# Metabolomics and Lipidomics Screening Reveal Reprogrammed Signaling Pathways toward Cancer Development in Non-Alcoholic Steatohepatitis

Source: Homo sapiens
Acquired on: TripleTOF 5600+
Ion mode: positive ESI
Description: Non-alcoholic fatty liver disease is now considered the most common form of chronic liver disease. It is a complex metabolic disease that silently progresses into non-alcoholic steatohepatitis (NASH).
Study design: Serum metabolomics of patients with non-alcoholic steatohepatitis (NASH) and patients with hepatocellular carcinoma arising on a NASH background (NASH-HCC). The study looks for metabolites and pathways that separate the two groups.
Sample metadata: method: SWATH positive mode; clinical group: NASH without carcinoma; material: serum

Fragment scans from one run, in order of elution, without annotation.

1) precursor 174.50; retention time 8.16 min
strong (>30%): 135.0432 149.0229 157.0921 162.1130
medium (5-30%): 55.0535 70.0655 73.0653 84.9585 103.0402 105.0678 107.0460 117.0675 120.0793 125.0934 130.0831 131.0842 133.0632 133.0940 135.1014 145.0576 146.0647 151.1145 153.0952 153.1321 156.0409 158.0970 159.1092 160.1114 161.0990 163.0370 163.1206 164.1205 168.0774 169.0773 170.0995 171.0866

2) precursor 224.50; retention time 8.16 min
strong (>30%): 93.0683 149.0227 159.0639 165.0546 205.1559 219.1764 220.1798
medium (5-30%): 69.0703 79.0531 91.0524 111.1184 117.0625 119.0503 121.0631 125.0601 129.0650 135.0431 137.0566 140.9994 145.0999 146.0595 147.0790 158.0254 160.0788 161.0712 169.0834 173.0841 177.0543 177.1277 206.1607 207.1703 209.1534 214.0893 217.1088 221.1838 222.1165

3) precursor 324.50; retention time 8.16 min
strong (>30%): 59.0599 89.0601 98.9846 111.1181 112.8959 114.8932 115.0732 133.0858 171.0701 174.9939 187.1305 199.1675 255.1319 283.1730 289.1169 301.1419 305.0913 305.1512 306.1592 311.2047 312.2006 315.1671 317.1182 319.1068 321.1344
medium (5-30%): 145.0979 151.0984 193.1338 235.1263 297.1620 302.1501 302.2004 307.1559 311.1320 313.1441 314.1463

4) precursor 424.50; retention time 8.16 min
strong (>30%): 185.1177
medium (5-30%): 57.0703 147.0638 149.0230 186.1220 203.1285 207.0322 221.0816 279.1615 295.1044 297.2434 298.2507 315.2541 316.2618 369.1276 394.2473 407.1755 409.1841 410.1279 411.1266 415.2561
weak (<5%): 133.0871 139.1131 149.0518 281.0504 282.0519 385.1578 386.1490 402.1826 405.1642 419.1773

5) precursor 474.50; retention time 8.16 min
strong (>30%): 221.0808 341.0161 429.0898 445.1185 446.1139 460.2710
medium (5-30%): 112.8925 147.0655 207.0320 222.0855 225.0391 281.0463 295.1027 324.9822 342.0205 343.0162 355.0721 369.1181 370.1222 430.0844 431.0806 445.2492 447.1197 451.2036 453.1975 455.1450 459.1776 459.2753 460.1675 461.1604 462.1547 463.1602 464.1451 466.0736 467.2335 471.2260

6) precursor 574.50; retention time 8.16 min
strong (>30%): 543.3036 555.2377 556.2445 558.2981 558.8068 559.3073 560.3256 565.2835 566.2844
medium (5-30%): 445.2572 511.2168 544.3102 551.2154 552.2133 553.2423 554.2195 557.2636 559.8165 561.2214 561.3270 561.3672 562.3259 563.4139 564.9771 567.2642 569.8054 570.7924 571.2646 572.2953

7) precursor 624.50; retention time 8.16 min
strong (>30%): 120.0800 221.0861 267.0016 355.0692 356.0703 403.1597 445.2479 574.2935 603.7913 604.2911 609.3066 610.1962 614.7786 615.2881 619.3392
medium (5-30%): 175.1208 235.1118 281.0531 284.0901 302.1007 357.0732 400.9861 428.2254 431.1598 446.2480 516.2501 544.2489 576.2720 604.3518 604.7942 606.2905 611.1855 612.1827 619.4995 620.3440 622.3500

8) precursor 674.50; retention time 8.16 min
strong (>30%): 445.2628 447.2249 645.3387 651.2922 652.3038 659.3329 660.3555 669.3141
medium (5-30%): 263.1064 281.0533 341.0181 376.1884 429.0886 430.0805 574.3090 576.2743 646.3427 652.8287 653.2847 653.3336 661.3890 663.7304 664.3497 668.3684 670.3232

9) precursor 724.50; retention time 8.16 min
strong (>30%): 445.2476 574.2918 645.3295 646.3290 708.2420
medium (5-30%): 175.1152 187.0694 242.0748 388.2269 389.1266 446.1483 446.2520 489.2266 543.1637 561.1766 575.2934 632.3037 632.8055 647.3424 686.8039 690.2474 702.3438 709.2476

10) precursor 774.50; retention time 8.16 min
strong (>30%): 752.3069 752.8110 753.3079 763.2980 771.3550
medium (5-30%): 445.2487 574.2920 614.2077 645.3304 646.3309 746.3279 750.3796 751.3791 753.8099 755.3071 755.8132 756.3083 758.4179 759.4111 759.8485 760.3416 760.8381 761.2808 763.7955 764.2961 765.3160 766.3068 768.8372 769.3458 769.8457 770.8335 771.7987 772.3615
weak (<5%): 446.2511 747.3040 764.8035

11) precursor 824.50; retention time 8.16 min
strong (>30%): 808.8293 809.3340 809.8339
medium (5-30%): 445.2529 574.2943 645.3297 758.4170 759.4290 759.8427 760.3405 802.4400 810.3334 810.8379 814.8398 819.8264 820.3195 820.8294
weak (<5%): 646.3413 762.3030 771.3538 803.8478 806.7880 811.3322 812.7635

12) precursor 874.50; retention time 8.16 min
strong (>30%): 752.3243 830.8023 831.2366 842.7562 851.2975 851.8098 853.1815 854.2361 855.7322 855.8082 856.2028 856.4557 856.9583 857.4493 857.7388 857.7979 857.9020 858.2879 858.7369 859.2739 859.3494 860.3192 860.7682 861.2807 861.3979 862.7672 863.4466 863.7977 865.2121 865.4863 866.4931 868.7918 869.2579 870.7795

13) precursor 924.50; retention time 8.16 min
strong (>30%): 880.3151 894.2131 900.9468 901.7106 902.7061 903.3862 903.8821 904.7416 905.0240 905.4741 906.2554 906.4280 908.2660 908.4502 908.5097 908.9385 909.2377 909.6394 909.9807 910.4760 911.0088 911.5330 912.0025 912.4080 913.4370 913.6462 913.9426 917.2377 917.3636 920.6130 921.4286 922.0385 922.7001

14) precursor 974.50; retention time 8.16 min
strong (>30%): 933.4602 951.4028 951.9702 952.4082 952.4710 953.1638 953.5062 954.0197 954.1698 954.5168 955.1874 956.0711 957.4722 960.8498 961.8451 963.9778 964.5125 965.3959 968.5063 970.9489 971.3842 972.1170 972.3677 972.4632 972.9917
medium (5-30%): 955.5365 957.6918 957.8885 960.3815 960.4750 961.1940 962.9904 965.0042 966.1782 968.8451 970.7772

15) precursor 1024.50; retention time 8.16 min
strong (>30%): 1012.0071 1020.5139 1021.5099
medium (5-30%): 808.8419 809.3677 876.3806 944.8211 988.3285 996.6437 1000.8440 1001.5851 1002.9052 1003.1411 1003.8076 1003.9016 1004.8120 1005.5822 1005.8729 1009.4307 1010.7233 1012.5322 1013.0464 1014.7299 1015.5330 1016.4828 1016.7198 1019.2321 1019.3439 1019.4971 1020.1285 1020.6006 1022.1189 1022.4797 1022.8367

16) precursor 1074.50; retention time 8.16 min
strong (>30%): 801.2551 1032.6116 1050.5963 1052.1709 1052.3707 1053.1130 1053.5087 1054.0414 1054.5222 1055.4810 1056.0912 1058.1437 1059.0331 1059.4993 1061.3979 1062.5215 1063.1802 1064.4272 1066.5323 1070.0648 1070.4955 1071.5399 1072.4526
medium (5-30%): 890.2184 1061.0785 1061.8724 1062.3879 1062.9956 1064.5052 1067.5773

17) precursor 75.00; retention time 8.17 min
strong (>30%): 59.0514
medium (5-30%): 53.0035 60.0529 60.0811 61.0398 69.0452 70.0658
weak (<5%): 55.0553 56.0521 61.0768

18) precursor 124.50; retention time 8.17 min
strong (>30%): 58.0644 59.0707 118.0858
medium (5-30%): 55.0547 56.0512 59.0487 65.0376 70.0645 72.0795 73.0637 77.0378 79.0504 81.0675 86.0943 91.0534 93.0585 108.0815 109.0086 109.0768 114.0654 114.0921 119.0883 121.0304 122.0952
weak (<5%): 67.0540 71.0560 74.0619 84.0425 85.0674 105.0691 116.0685 117.0696

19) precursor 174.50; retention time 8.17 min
strong (>30%): 135.0440 149.0228 162.1136 163.0402 170.1042
medium (5-30%): 59.0514 70.0641 73.0626 84.9598 85.0276 91.0538 93.0594 107.0477 110.0706 112.8955 117.0639 118.0599 119.0854 121.0270 125.0955 128.0549 130.0835 133.0635 141.0607 152.1429 153.0942 157.0990 158.0968 159.0987 161.0989 163.1185 165.1368 166.0917 167.1042 171.1002 172.1080

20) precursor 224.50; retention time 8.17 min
strong (>30%): 91.0541 93.0691 129.0662 145.0979 149.0225 161.0925 165.0551 205.1561 206.1604 220.1835
medium (5-30%): 55.0542 57.0693 77.0378 79.0532 111.1175 121.0656 123.0809 125.0596 133.1017 135.1182 141.0614 146.0587 147.0743 159.0657 160.0788 173.0816 177.0565 177.1284 178.0801 207.1112 207.1768 209.1261 211.1110 214.0801 219.1726 222.1097

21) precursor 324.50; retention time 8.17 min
strong (>30%): 59.0573 73.0311 89.0593 98.9843 111.1153 112.8955 115.0787 129.0692 133.0863 159.0504 191.1315 197.9315 205.0826 218.1220 271.1178 279.1539 283.1778 297.1577 301.1331 302.0837 302.1483 303.1308 307.1190 309.1046 310.1732 311.2101 312.1489 312.2160 317.1129 318.1635 319.1277 321.1367
medium (5-30%): 127.0812 173.0800 303.1679 305.1441

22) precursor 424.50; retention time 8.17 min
strong (>30%): 185.1161
medium (5-30%): 121.0978 139.1100 186.1195 203.1262 207.0319 221.0847 295.1020 297.2393 315.2513 405.1773 407.1753 409.1850 410.1231
weak (<5%): 184.0717 316.2586 409.2519 411.1320 414.2112 416.2524

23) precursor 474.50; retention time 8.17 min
strong (>30%): 147.0644 207.0314 221.0846 281.0473 341.0180 342.0162 343.0175 369.1236 429.0865 445.1205 446.1223 447.1125
medium (5-30%): 133.0853 209.0207 295.1030 324.9813 370.1241 411.2281 430.0911 431.0901 445.2494 446.2586 448.1186 453.1922 453.3384 454.3439 458.1470 459.1711 459.2859 460.2756 462.1409 463.1452 464.1394 465.1781 471.2055 472.1664

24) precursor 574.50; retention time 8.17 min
strong (>30%): 543.3040 555.2417 556.2573 559.3145 560.3199 561.3369 565.2921
medium (5-30%): 221.0853 227.1358 245.0939 277.0988 376.1635 445.2454 499.2765 544.3005 550.7762 551.2147 552.1965 552.5479 553.2829 557.0984 558.2512 558.2963 558.8117 559.7884 561.1857 562.2923 562.3412 563.4279 564.3248 565.2406 566.2844 567.2797 569.2103 569.8127 571.2599

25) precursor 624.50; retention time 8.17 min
strong (>30%): 603.7953 604.2994 610.1835 611.1920 615.2880
medium (5-30%): 221.0854 355.0680 356.0711 388.2292 421.1781 445.2516 544.2505 562.2644 574.2955 575.2954 576.2654 587.3279 601.2823 604.7949 605.3052 605.3578 606.2983 609.3078 612.1832 613.1890 614.7842 615.4689 616.2877 619.3442 619.4944 620.3418 622.3463 622.6737 622.7711

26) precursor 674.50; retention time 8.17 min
strong (>30%): 576.2663 645.3340 646.3287 651.2942 652.3046 653.3295 659.3271 660.3495
medium (5-30%): 263.1063 331.1035 341.0110 376.1841 428.1406 429.0873 445.2322 446.1654 447.2173 574.3054 652.8094 655.3119 655.6915 661.3072 669.3140 670.2929 671.7542 672.2653

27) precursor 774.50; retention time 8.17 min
strong (>30%): 752.3087 752.8160 753.3132 755.3199 759.8510 760.3524 763.3008 763.8003 768.8494 769.3532 770.8306 771.3564
medium (5-30%): 445.2470 574.2931 614.1948 645.3266 646.3357 746.3265 749.3854 750.3847 751.3951 753.8118 754.3215 755.8132 756.3192 758.2305 758.4092 760.8472 761.3366 764.3077 764.8100 765.3397 766.3119 769.8512 771.8059 772.3518

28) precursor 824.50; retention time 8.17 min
strong (>30%): 808.8353 809.3399 809.8408
medium (5-30%): 442.1561 445.2531 574.2939 575.2950 614.2192 645.3312 646.3369 758.4229 759.8521 760.3544 761.2716 770.8390 771.3384 802.4575 803.3060 805.2640 810.3382 810.8494 811.3518 812.7571 814.8411 815.3399 819.8320 820.3337 820.8183 821.3442
weak (<5%): 256.0953 354.0736 633.2959 800.8372 801.2625 821.8362

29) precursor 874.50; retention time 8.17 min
strong (>30%): 274.0964 645.3346 674.5021 820.3176 823.2663 824.7590 828.7231 834.2457 834.7261 838.8178 842.2391 850.5280 850.7933 852.8138 853.1631 855.8044 856.4690 857.4755 857.7999 858.2691 858.4670 858.7881 859.3592 860.8990 862.3035 863.4611 864.9604 865.4541 866.4780 866.9890 867.4847 867.9775 868.3216 868.7659 869.7783 870.4313

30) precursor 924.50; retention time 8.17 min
strong (>30%): 830.8344 860.8941 861.4027 900.9824 901.4663 902.0902 904.8589 905.0462 905.2688 905.4815 905.7076 905.8022 906.4683 906.7298 908.1871 909.0122 909.2131 909.9882 910.2632 910.5161 911.4302 911.5117 912.1900 912.3153 913.4376 913.6556 914.4557 915.3724 915.4792 919.1661 919.5387 920.2288 921.1410 921.6912 921.9780 922.5131

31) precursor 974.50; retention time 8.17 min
strong (>30%): 951.3975 951.9814 952.4764 953.5088 953.8408 954.1895 954.5221 959.9019 961.4847 963.9092 964.1805 964.4677
medium (5-30%): 733.3400 936.2337 947.6519 950.8627 952.9938 954.0264 955.0005 955.5025 957.1946 960.1679 960.3561 960.8459 961.3104 963.2072 963.4560 963.5053 967.5441 967.8656 968.1677 968.3212 969.8763 970.4426 971.1738 972.4788

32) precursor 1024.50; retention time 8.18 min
strong (>30%): 1020.4998 1021.5214
medium (5-30%): 112.8966 733.8304 809.3263 809.8256 980.1420 984.1733 995.8161 1002.8250 1004.3321 1005.5005 1006.4098 1007.1407 1008.4296 1008.5271 1012.4965 1013.1321 1013.4888 1013.8329 1014.1468 1014.8322 1017.4205 1018.8669 1019.2637 1021.1401 1022.4440 1022.5086

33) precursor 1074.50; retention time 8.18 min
strong (>30%): 850.2992 862.2952 1037.0776 1046.3669 1051.5471 1052.6896 1053.1478 1053.4137 1055.3213 1055.9958 1056.3629 1056.5486 1057.8501 1059.1050 1059.5488 1060.4657 1061.3213 1061.7032 1062.5087 1062.7347 1064.0928 1064.6364 1066.8862 1067.3660 1067.5321 1068.1782 1068.2599 1069.3925 1070.0648 1071.7755 1072.3188

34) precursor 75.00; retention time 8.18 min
strong (>30%): 59.0484
medium (5-30%): 53.0006 60.0458 60.0790 61.0390 69.0446 70.0660
weak (<5%): 72.0803

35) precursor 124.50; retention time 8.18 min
strong (>30%): 58.0648 118.0852
medium (5-30%): 59.0481 59.0708 60.0419 65.0377 67.0544 70.0652 72.0788 73.0629 77.0385 79.0545 84.0436 84.0793 91.0552 93.0324 106.0609 107.0812 111.0458 114.0663 114.0896 116.0710 117.0606 119.0867 121.0282 122.0963
weak (<5%): 56.0488 61.0356 69.0701 121.0852

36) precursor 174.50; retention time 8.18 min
strong (>30%): 70.0652 118.0701 133.0608 135.0436 145.0569 149.0226 153.0690 158.0965 162.1113 167.1103 170.1051
medium (5-30%): 55.0529 59.0508 77.0375 79.0527 81.0700 84.9567 93.0699 103.0354 105.0712 107.0506 115.0537 117.0656 125.0937 129.0649 130.0830 135.0836 143.1163 150.0253 153.0976 155.1111 157.0980 160.0935 163.0432 163.1130 171.1331

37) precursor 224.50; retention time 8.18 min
strong (>30%): 149.0220 165.0548 205.1596
medium (5-30%): 91.0532 93.0700 112.8985 119.0844 121.0282 121.0660 129.0710 133.0996 134.0580 140.9994 143.0886 144.0862 145.0987 146.0611 155.0723 158.0272 159.0665 160.0721 170.1081 172.0932 173.0822 177.1291 188.0746 203.0508 206.1624 207.0338 209.1565 210.1117 214.0920 217.1061 219.1750 220.1827 222.1122

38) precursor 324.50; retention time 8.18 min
strong (>30%): 112.8970 133.0884 175.1080 285.2015 301.1413 303.1386 305.1569 309.1841 311.2115 317.1164
medium (5-30%): 59.0608 89.0598 99.0832 111.1171 115.0765 149.0272 151.0888 175.0882 197.9315 201.1302 207.0369 213.0791 215.0217 222.1112 259.2088 263.0701 291.1847 295.2162 302.1443 305.0560 307.1834 310.1320 315.1365 319.1461 321.1417 322.1177

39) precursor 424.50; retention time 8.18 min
strong (>30%): 207.0311 385.1584 407.1626 409.1776 410.1269 412.2126
medium (5-30%): 112.8941 133.0847 147.0633 149.0222 185.1153 215.0875 221.0847 225.0466 241.0862 253.1820 281.0506 281.0903 288.7588 295.1019 321.1372 341.0121 349.0638 365.1907 388.1835 402.1776 402.2719 403.2110 405.1683 409.1132 410.1918 411.1252 413.2199 415.2553 416.2502 421.1433

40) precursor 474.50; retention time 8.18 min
strong (>30%): 147.0644 207.0315 221.0840 341.0160 342.0157 445.1203
medium (5-30%): 73.0464 112.8944 148.0637 149.0499 212.8400 223.0722 281.0525 295.1054 324.9924 343.0186 344.0185 359.0328 369.1213 370.1223 371.1224 429.0916 430.0959 431.0857 439.1714 443.2174 446.1180 447.1239 448.1076 453.2112 455.2187 459.2836 462.1426 463.1529 465.2245 467.1868
